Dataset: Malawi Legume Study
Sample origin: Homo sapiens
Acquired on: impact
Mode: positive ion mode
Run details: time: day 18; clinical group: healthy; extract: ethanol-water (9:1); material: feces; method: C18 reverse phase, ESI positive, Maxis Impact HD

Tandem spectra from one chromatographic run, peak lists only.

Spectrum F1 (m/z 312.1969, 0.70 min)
Product m/z	Relative
83.082	4
98.061	7
105.033	8
116.072	31
126.062	7
149.062	15
168.048	6
169.136	16
197.130	21
198.136	7
213.089	5
213.125	100
214.122	8
215.142	9
293.117	5
310.137	5
310.179	20
312.192	55

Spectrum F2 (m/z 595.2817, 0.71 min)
Product m/z	Relative
126.054	20
138.054	8
166.083	7
204.087	9
221.115	8
228.132	9
229.117	12
246.145	26
247.153	16
248.119	8
270.934	7
350.114	7
448.135	8
449.222	100
450.221	7
491.229	12
499.987	7
577.278	10

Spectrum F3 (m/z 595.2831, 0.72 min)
Product m/z	Relative
84.042	7
126.054	19
166.084	6
183.109	6
187.113	9
204.072	11
204.092	9
212.090	18
229.123	13
246.143	48
271.127	8
436.250	8
449.225	100
450.227	24
493.250	7
573.233	6
593.257	6
595.278	32

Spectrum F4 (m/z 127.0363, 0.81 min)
Product m/z	Relative
82.065	5
84.957	24
85.965	3
92.012	6
102.971	3
108.047	5
109.044	5
109.069	6
127.039	100

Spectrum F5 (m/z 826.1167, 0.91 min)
Product m/z	Relative
146.062	8
188.071	20
203.052	6
205.101	15
331.947	5
365.943	7
375.037	5
403.965	5
455.989	5
474.956	6
477.986	5
543.541	5
622.029	100
623.039	15
624.045	5
644.005	11
718.044	5
747.023	6

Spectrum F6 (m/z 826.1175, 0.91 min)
Product m/z	Relative
146.061	4
188.071	16
203.054	10
205.097	33
212.919	3
289.940	4
540.007	7
558.001	4
622.029	100
623.029	18
624.052	3
699.015	3

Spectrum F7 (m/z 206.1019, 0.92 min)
Product m/z	Relative
118.064	12
132.080	6
144.081	11
146.060	35
147.064	4
159.093	9
170.058	4
188.072	100
189.073	8

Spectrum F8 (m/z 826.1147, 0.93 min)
Product m/z	Relative
146.060	12
188.071	26
203.049	8
205.097	27
274.939	4
401.171	4
455.979	4
475.993	8
521.026	4
527.917	5
539.994	5
558.012	6
620.199	5
621.793	4
621.974	7
622.026	100
623.023	19
645.006	4

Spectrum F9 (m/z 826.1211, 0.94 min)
Product m/z	Relative
146.057	5
188.073	18
189.070	4
203.062	4
205.098	39
206.104	4
331.956	3
478.001	6
511.076	3
540.024	6
621.922	3
622.030	100
623.027	10
644.017	6

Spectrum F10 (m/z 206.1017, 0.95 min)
Product m/z	Relative
118.065	14
132.081	6
142.067	5
144.081	13
146.061	42
147.064	4
159.092	10
170.062	7
188.071	100
189.074	10

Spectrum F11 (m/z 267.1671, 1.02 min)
Product m/z	Relative
89.094	2
97.886	3
101.061	2
123.042	3
137.060	46
138.068	7
166.093	3
167.096	3
171.114	3
179.070	5
201.012	2
238.891	2
250.058	2
250.145	42
251.149	7
252.164	3
257.039	4
267.171	100

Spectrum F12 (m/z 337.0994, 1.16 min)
Product m/z	Relative
101.074	25
103.027	22
130.037	17
130.065	100
162.058	30
182.908	21
192.025	20
195.028	20
208.887	23
213.032	22
226.122	19
236.095	28
249.109	19
271.115	20
276.177	20
283.100	19
314.877	18
327.373	22

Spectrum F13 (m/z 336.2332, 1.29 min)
Product m/z	Relative
100.076	36
141.097	11
145.002	12
146.066	9
176.074	8
176.106	12
189.044	13
204.102	11
206.126	10
217.076	13
221.041	14
223.952	10
234.049	9
293.063	10
294.886	13
309.294	11
328.916	13
336.230	100

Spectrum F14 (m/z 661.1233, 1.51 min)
Product m/z	Relative
162.026	8
202.019	14
208.064	10
252.020	11
264.018	9
273.024	7
282.036	22
321.969	9
342.054	9
387.942	8
453.063	100
454.060	15
471.065	38
472.031	8
472.072	11
523.000	9
584.992	8
606.942	8

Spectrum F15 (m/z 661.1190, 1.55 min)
Product m/z	Relative
190.014	6
199.994	7
208.064	7
246.008	9
251.034	7
252.036	10
264.020	23
282.032	40
282.989	8
283.100	6
301.033	9
348.030	7
453.063	100
454.067	20
455.082	6
471.068	41
502.016	7
594.442	6

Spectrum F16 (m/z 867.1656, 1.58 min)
Product m/z	Relative
209.054	10
264.015	25
265.024	11
269.897	10
282.030	64
300.041	18
375.008	10
385.940	10
453.063	100
454.068	15
471.063	12
472.065	13
569.417	10
613.172	10
626.343	10
660.120	47
661.218	10
664.527	10

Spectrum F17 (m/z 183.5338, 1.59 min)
Product m/z	Relative
113.959	10
116.047	9
131.979	15
141.957	9
146.925	12
148.037	26
159.026	16
159.947	8
159.971	26
160.978	11
162.032	100
165.079	12
166.018	8
171.036	45
178.985	8

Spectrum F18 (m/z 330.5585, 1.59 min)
Product m/z	Relative
144.047	9
146.064	9
147.044	37
149.062	44
157.002	9
162.054	100
172.005	9
188.176	13
190.044	9
204.100	10
208.058	24
209.067	9
230.039	11
233.002	11
238.034	12
264.021	32
282.028	37
300.040	25

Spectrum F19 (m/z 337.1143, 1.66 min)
Product m/z	Relative
99.993	9
120.052	11
130.062	33
132.125	14
147.043	9
148.051	26
149.062	10
189.178	16
204.102	33
205.095	11
206.125	12
257.946	16
260.045	13
277.095	10
292.038	14
334.212	12
335.143	16
335.216	100

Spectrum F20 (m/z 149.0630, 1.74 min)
Product m/z	Relative
88.950	54
98.024	58
105.034	94
120.982	52
134.060	100
140.989	60

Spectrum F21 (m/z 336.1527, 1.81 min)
Product m/z	Relative
146.061	8
147.047	9
181.036	10
203.999	9
206.121	10
211.131	13
229.052	7
229.124	9
251.040	8
261.024	7
271.062	13
279.027	12
279.944	8
286.059	7
287.887	8
289.026	14
331.219	10
336.156	100

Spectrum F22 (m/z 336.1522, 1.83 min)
Product m/z	Relative
84.043	10
147.046	11
156.074	14
172.049	14
189.179	15
218.037	11
221.095	10
236.022	10
253.039	13
256.170	11
271.009	10
277.020	11
291.111	11
304.014	12
308.119	13
317.954	14
319.190	11
336.156	100

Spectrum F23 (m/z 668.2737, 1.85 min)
Product m/z	Relative
167.111	8
188.071	18
204.082	9
226.072	9
261.123	9
319.135	10
349.964	9
367.149	8
424.457	9
469.464	9
477.979	8
510.607	9
555.151	8
621.765	9
622.028	100
623.037	10
638.913	11
668.282	16

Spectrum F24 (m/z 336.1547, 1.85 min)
Product m/z	Relative
114.090	10
121.097	12
130.064	14
137.058	9
154.125	13
203.103	12
210.064	16
231.085	10
236.898	13
250.038	10
261.026	10
264.923	10
273.052	9
284.910	9
290.114	15
321.060	14
334.229	13
336.154	100

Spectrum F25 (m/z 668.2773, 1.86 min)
Product m/z	Relative
126.053	14
170.094	8
188.077	17
205.098	11
221.109	9
285.082	8
319.146	20
351.958	12
383.954	9
393.969	11
500.731	16
503.062	8
522.219	21
540.005	9
621.959	10
622.031	100
623.027	17
668.270	15

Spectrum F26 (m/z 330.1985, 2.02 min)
Product m/z	Relative
86.096	76
98.060	22
110.071	26
126.054	23
149.061	17
156.077	87
169.133	10
183.150	100
195.109	19
211.144	69
212.148	9
225.130	17
255.145	16
274.158	83
294.182	14
312.193	23
313.195	7
330.200	63

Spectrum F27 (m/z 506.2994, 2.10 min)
Product m/z	Relative
126.057	16
157.110	10
177.018	7
195.115	15
203.098	6
215.142	9
243.014	6
264.082	6
312.062	6
312.195	19
364.126	10
371.003	6
372.902	8
398.187	7
409.244	16
426.090	6
455.999	9
506.296	100

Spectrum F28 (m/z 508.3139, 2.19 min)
Product m/z	Relative
127.059	6
169.135	21
171.128	7
195.112	9
197.127	10
215.140	23
217.067	5
307.074	5
312.189	68
313.191	22
314.693	5
321.137	5
380.015	6
380.075	8
409.244	36
410.246	5
410.681	5
508.314	100

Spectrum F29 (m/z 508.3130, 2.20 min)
Product m/z	Relative
98.060	12
126.053	18
169.136	10
170.137	8
197.128	38
215.140	32
216.146	11
294.183	7
298.988	4
312.192	64
313.194	15
314.195	6
358.941	5
409.237	33
410.249	7
449.953	5
499.226	5
508.314	100

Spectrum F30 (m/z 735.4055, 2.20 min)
Product m/z	Relative
141.102	21
169.098	23
170.090	5
211.148	5
266.152	26
274.140	21
288.144	6
337.228	24
365.215	8
371.194	70
372.190	12
400.973	5
453.820	5
462.267	5
664.370	9
671.054	5
731.693	6
735.400	100

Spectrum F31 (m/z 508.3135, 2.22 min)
Product m/z	Relative
98.055	3
126.054	17
169.139	12
170.134	4
195.115	6
197.128	20
198.127	5
215.138	35
288.938	4
294.182	6
312.191	35
313.197	5
363.013	5
409.243	21
410.242	5
410.273	3
506.294	4
508.311	100

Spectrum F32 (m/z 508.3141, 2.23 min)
Product m/z	Relative
126.054	9
169.133	29
170.139	8
188.926	7
195.113	13
197.130	24
215.144	23
216.149	9
252.058	6
271.031	6
312.192	90
313.194	15
334.028	7
409.241	44
410.245	9
416.977	7
506.313	6
508.310	100

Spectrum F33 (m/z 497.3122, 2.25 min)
Product m/z	Relative
112.115	6
113.113	6
119.047	14
129.138	19
147.044	74
148.048	7
204.101	76
205.106	20
206.119	69
207.121	10
275.102	7
275.177	100
276.172	10
277.192	71
278.193	8
495.248	9
495.293	97
497.312	77

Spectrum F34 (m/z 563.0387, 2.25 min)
Product m/z	Relative
111.038	3
179.002	4
271.035	8
278.977	3
291.157	3
292.963	8
293.014	100
294.017	23
295.010	16
311.018	10
334.037	5
346.011	4
363.009	5
365.093	3
460.114	3
465.563	4
544.171	4

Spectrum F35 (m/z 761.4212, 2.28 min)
Product m/z	Relative
133.063	16
155.085	16
195.114	19
213.124	16
217.120	23
252.136	42
284.187	16
296.994	12
314.174	41
349.188	11
356.206	12
448.254	30
495.288	10
504.087	11
607.715	11
614.135	13
660.386	11
761.416	100

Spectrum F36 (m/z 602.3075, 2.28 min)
Product m/z	Relative
83.049	8
126.057	12
147.045	95
148.048	9
206.118	25
254.884	8
337.104	8
348.063	8
351.051	9
364.241	8
381.250	9
386.188	11
439.678	8
440.244	15
547.569	8
600.297	21
600.599	8
602.308	100

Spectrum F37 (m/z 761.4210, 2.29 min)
Product m/z	Relative
127.086	25
147.043	7
155.081	23
167.117	8
195.108	8
217.118	29
252.129	12
314.174	42
315.177	7
349.203	7
362.347	7
401.988	7
420.263	10
510.071	7
543.309	7
548.191	8
759.408	7
761.423	100

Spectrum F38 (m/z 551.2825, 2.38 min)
Product m/z	Relative
129.138	9
177.033	7
188.176	9
203.107	6
207.063	7
208.068	8
244.956	8
307.064	16
308.062	7
338.108	7
419.861	7
435.203	7
445.724	7
486.935	8
491.958	8
529.085	7
533.231	7
551.285	100

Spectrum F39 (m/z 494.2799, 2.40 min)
Product m/z	Relative
129.142	21
147.042	29
185.158	17
204.101	100
206.117	16
211.075	15
225.090	53
251.066	40
253.082	23
263.071	18
265.085	22
275.175	33
277.192	18
349.138	19
350.143	15
466.268	18
478.268	14
494.283	51

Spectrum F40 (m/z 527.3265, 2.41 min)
Product m/z	Relative
129.142	10
137.060	12
145.027	12
147.044	14
177.054	36
204.103	37
206.071	11
206.112	20
234.109	17
236.129	32
237.134	10
275.178	58
305.192	21
307.203	17
437.015	15
442.959	10
525.305	50
527.320	100

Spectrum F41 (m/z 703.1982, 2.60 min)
Product m/z	Relative
127.040	5
134.061	5
162.056	100
163.061	6
190.052	18
191.049	9
208.067	10
270.341	4
287.055	4
316.083	6
317.089	4
334.098	22
352.104	12
391.081	5
644.006	10
685.175	6
700.379	4
703.200	32

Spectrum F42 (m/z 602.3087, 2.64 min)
Product m/z	Relative
140.075	9
141.138	12
147.044	24
206.115	16
216.126	9
277.205	10
308.055	12
372.224	10
418.078	10
436.248	13
443.291	10
466.836	11
490.470	14
530.281	10
531.280	11
549.266	11
600.224	10
602.311	100

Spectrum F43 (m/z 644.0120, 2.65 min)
Product m/z	Relative
132.073	9
162.055	9
173.063	16
206.118	9
213.126	15
251.085	10
326.151	10
335.033	10
383.057	11
437.139	9
495.171	10
512.700	10
529.828	11
560.987	11
566.092	11
585.992	10
640.989	14
644.014	100

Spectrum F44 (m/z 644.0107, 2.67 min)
Product m/z	Relative
169.132	8
183.148	9
228.086	10
286.092	8
295.111	10
345.091	9
349.229	8
355.093	9
358.128	11
398.113	8
403.854	8
410.421	9
441.135	8
561.641	9
563.714	9
602.018	9
641.111	11
644.009	100

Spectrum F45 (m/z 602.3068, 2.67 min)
Product m/z	Relative
121.102	9
145.055	9
147.043	33
206.120	42
214.024	9
216.120	9
234.137	11
275.179	9
277.191	23
316.169	9
322.011	12
518.265	14
530.240	10
551.317	11
584.314	11
585.315	15
599.986	12
602.303	100

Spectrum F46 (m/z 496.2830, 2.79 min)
Product m/z	Relative
101.075	6
128.110	9
147.044	53
148.048	8
206.119	48
209.082	7
213.124	11
219.014	9
245.153	6
265.085	6
277.194	33
278.191	10
332.233	7
337.125	6
350.243	31
493.256	22
494.258	19
496.282	100

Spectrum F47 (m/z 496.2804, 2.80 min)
Product m/z	Relative
119.049	7
128.106	27
147.043	51
177.053	9
206.119	21
236.126	9
241.097	5
266.098	5
277.194	16
302.108	6
302.127	5
350.244	22
351.248	7
426.228	5
493.252	9
493.290	9
494.277	5
496.280	100

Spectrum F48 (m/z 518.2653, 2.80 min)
Product m/z	Relative
103.054	8
116.069	7
147.044	14
169.096	8
211.124	8
225.132	7
232.092	9
238.147	7
292.208	10
314.174	8
323.118	7
374.146	7
423.499	7
435.666	10
445.170	7
451.188	10
499.127	8
518.264	100

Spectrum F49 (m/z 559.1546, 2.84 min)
Product m/z	Relative
83.022	7
138.050	7
162.055	100
163.056	12
190.050	25
208.060	19
215.025	7
329.097	8
334.095	23
352.108	12
445.824	9
475.110	10
483.253	8
486.764	9
493.239	8
555.657	9
556.132	12
556.279	9

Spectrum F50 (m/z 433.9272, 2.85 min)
Product m/z	Relative
86.095	14
123.044	29
137.060	61
147.048	46
156.084	16
236.132	36
237.137	17
250.144	23
254.159	22
267.172	46
292.207	24
348.130	17
396.233	37
396.898	17
419.204	20
431.218	100
432.222	39
433.928	19

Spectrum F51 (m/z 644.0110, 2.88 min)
Product m/z	Relative
112.082	8
224.130	10
246.077	8
262.080	8
274.087	10
279.083	9
306.035	12
317.057	11
318.088	8
455.983	9
456.083	10
471.223	9
508.243	13
508.561	8
509.098	8
640.985	10
641.506	8
644.017	100

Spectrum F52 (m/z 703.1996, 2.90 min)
Product m/z	Relative
146.060	7
162.056	86
163.041	6
163.058	8
190.050	28
191.053	5
208.060	32
280.083	7
298.077	6
316.081	9
334.098	6
352.109	9
472.160	5
516.083	6
644.007	23
667.171	5
685.358	5
703.200	100

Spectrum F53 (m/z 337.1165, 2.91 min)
Product m/z	Relative
86.094	43
120.081	100
121.086	27
136.007	31
165.021	24
193.069	21
194.981	25
213.140	26
223.107	70
229.099	26
233.175	49
242.002	26
250.089	29
261.161	44
279.045	21
297.354	31
301.030	35
334.765	24

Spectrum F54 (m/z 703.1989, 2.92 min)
Product m/z	Relative
162.054	100
190.050	42
193.054	10
208.060	29
231.055	11
257.227	11
316.085	14
330.079	11
334.082	20
375.109	12
439.191	13
478.135	12
481.015	15
498.653	10
643.955	12
644.007	71
667.188	14
703.196	96

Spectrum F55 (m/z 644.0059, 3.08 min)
Product m/z	Relative
138.132	8
204.098	11
266.185	7
301.087	7
308.122	7
378.394	7
490.687	7
549.761	8
552.537	8
556.968	8
579.653	8
588.156	8
602.000	8
607.006	8
618.374	7
622.039	11
641.030	11
644.011	100

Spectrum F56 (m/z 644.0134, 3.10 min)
Product m/z	Relative
192.070	9
207.069	9
235.919	10
253.950	12
285.089	11
292.197	11
294.189	10
312.201	10
325.068	9
334.088	13
455.018	13
506.955	10
582.737	15
603.608	10
606.182	11
641.361	12
641.515	17
644.012	100

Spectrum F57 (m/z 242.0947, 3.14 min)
Product m/z	Relative
99.985	7
122.037	5
137.061	33
138.066	13
156.034	6
161.061	8
174.041	8
179.002	19
192.074	8
194.068	6
197.014	28
208.063	5
209.107	5
211.072	6
215.026	15
223.096	6
229.089	8
242.093	100

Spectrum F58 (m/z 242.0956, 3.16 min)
Product m/z	Relative
137.059	11
138.059	9
147.044	10
150.068	17
157.033	7
159.119	7
167.058	8
175.044	8
177.068	8
178.999	9
197.011	14
204.057	9
214.068	13
215.027	16
222.081	11
225.048	8
238.038	8
242.094	100

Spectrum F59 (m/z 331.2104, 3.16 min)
Product m/z	Relative
97.993	5
105.035	4
138.041	4
149.059	16
169.077	4
183.152	3
193.129	3
197.015	3
203.028	3
222.804	3
229.079	6
242.088	3
259.156	4
286.084	4
293.691	4
294.239	3
329.190	10
331.209	100

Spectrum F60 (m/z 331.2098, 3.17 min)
Product m/z	Relative
84.081	3
134.992	2
144.082	3
149.037	3
149.060	28
168.092	3
200.985	2
220.109	2
231.134	3
261.065	3
261.154	3
273.062	3
283.017	3
288.008	2
311.085	2
313.176	3
329.191	3
331.208	100

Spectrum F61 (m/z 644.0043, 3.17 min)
Product m/z	Relative
143.107	9
228.115	10
310.002	11
367.073	12
389.829	13
477.038	10
477.802	11
500.356	12
528.310	11
535.155	15
554.767	9
564.691	10
568.738	11
602.023	16
640.888	9
641.007	21
641.747	11
644.009	100

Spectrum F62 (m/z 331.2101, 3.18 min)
Product m/z	Relative
109.106	2
120.083	2
147.054	2
149.060	18
150.063	3
176.034	2
187.108	2
204.025	2
254.094	2
255.149	2
263.074	2
278.764	2
290.112	2
302.128	2
323.080	2
323.170	2
329.193	9
331.209	100

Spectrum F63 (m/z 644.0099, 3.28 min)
Product m/z	Relative
148.047	8
191.106	9
217.101	11
306.029	8
311.115	8
365.221	9
403.118	8
425.961	9
429.211	8
431.975	8
451.850	9
557.808	8
619.657	13
622.030	10
641.008	9
641.245	14
642.149	9
644.018	100

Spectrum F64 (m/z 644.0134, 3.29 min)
Product m/z	Relative
148.006	9
168.096	9
199.104	8
227.173	9
302.099	9
305.017	9
328.040	9
395.057	9
397.088	9
397.143	9
430.309	9
438.174	9
449.206	11
473.225	9
497.325	13
642.201	13
642.298	10
644.009	100

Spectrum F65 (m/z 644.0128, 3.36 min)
Product m/z	Relative
86.099	6
208.081	6
300.015	6
304.194	7
337.114	6
374.149	6
379.179	6
511.276	6
527.136	6
535.380	6
543.452	6
579.161	8
624.352	6
641.002	11
641.353	8
641.508	12
642.151	9
644.012	100

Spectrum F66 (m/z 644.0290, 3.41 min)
Product m/z	Relative
110.062	55
116.073	55
121.023	51
126.057	53
177.052	78
302.096	85
327.120	56
332.154	62
332.960	56
347.987	58
417.200	51
439.327	65
452.099	53
520.744	51
537.184	53
539.293	65
641.367	71
642.295	100

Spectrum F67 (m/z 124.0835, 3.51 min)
Product m/z	Relative
83.057	6
100.946	7
124.086	100

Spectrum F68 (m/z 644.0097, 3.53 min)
Product m/z	Relative
97.856	11
178.987	7
185.130	7
211.090	7
243.149	7
253.994	9
300.036	7
342.108	7
430.335	9
431.296	8
437.959	8
481.215	7
487.234	9
592.045	9
622.033	10
641.361	7
641.803	7
644.011	100

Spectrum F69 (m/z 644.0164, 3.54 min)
Product m/z	Relative
177.055	11
223.121	14
269.073	11
301.109	11
322.142	9
352.135	9
373.017	9
457.731	11
488.113	9
534.139	13
569.059	10
588.286	10
602.025	10
613.086	11
636.072	12
641.273	10
641.348	13
644.013	100

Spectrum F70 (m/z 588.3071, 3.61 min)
Product m/z	Relative
161.023	4
204.134	4
206.115	11
211.122	3
257.034	3
267.161	3
342.166	4
343.166	100
344.171	13
442.269	14
443.277	8
453.402	3
453.487	3
466.231	7
467.229	4
577.329	3
588.305	6

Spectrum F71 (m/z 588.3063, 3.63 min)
Product m/z	Relative
211.124	4
223.126	3
225.136	3
343.165	100
344.166	19
442.270	5
466.238	7

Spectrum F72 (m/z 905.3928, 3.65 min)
Product m/z	Relative
113.896	10
175.042	9
190.048	5
273.092	5
301.026	5
391.137	6
395.127	4
436.870	5
463.215	5
489.207	6
615.566	5
622.027	4
748.952	5
758.490	5
857.188	5
887.597	5
901.421	7
905.396	100

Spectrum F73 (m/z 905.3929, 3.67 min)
Product m/z	Relative
162.051	5
175.036	6
304.034	5
349.073	7
352.103	5
446.183	7
489.196	8
586.296	5
665.031	6
687.340	8
731.701	5
768.320	6
823.340	5
832.988	5
873.453	6
902.265	9
903.401	7
905.390	100

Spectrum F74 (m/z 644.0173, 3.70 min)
Product m/z	Relative
135.089	9
145.032	8
176.153	9
195.116	8
311.309	11
327.010	10
335.049	10
371.121	11
427.094	10
432.342	12
434.990	10
446.203	9
561.130	10
569.450	10
608.987	10
641.300	15
641.416	11
644.009	100
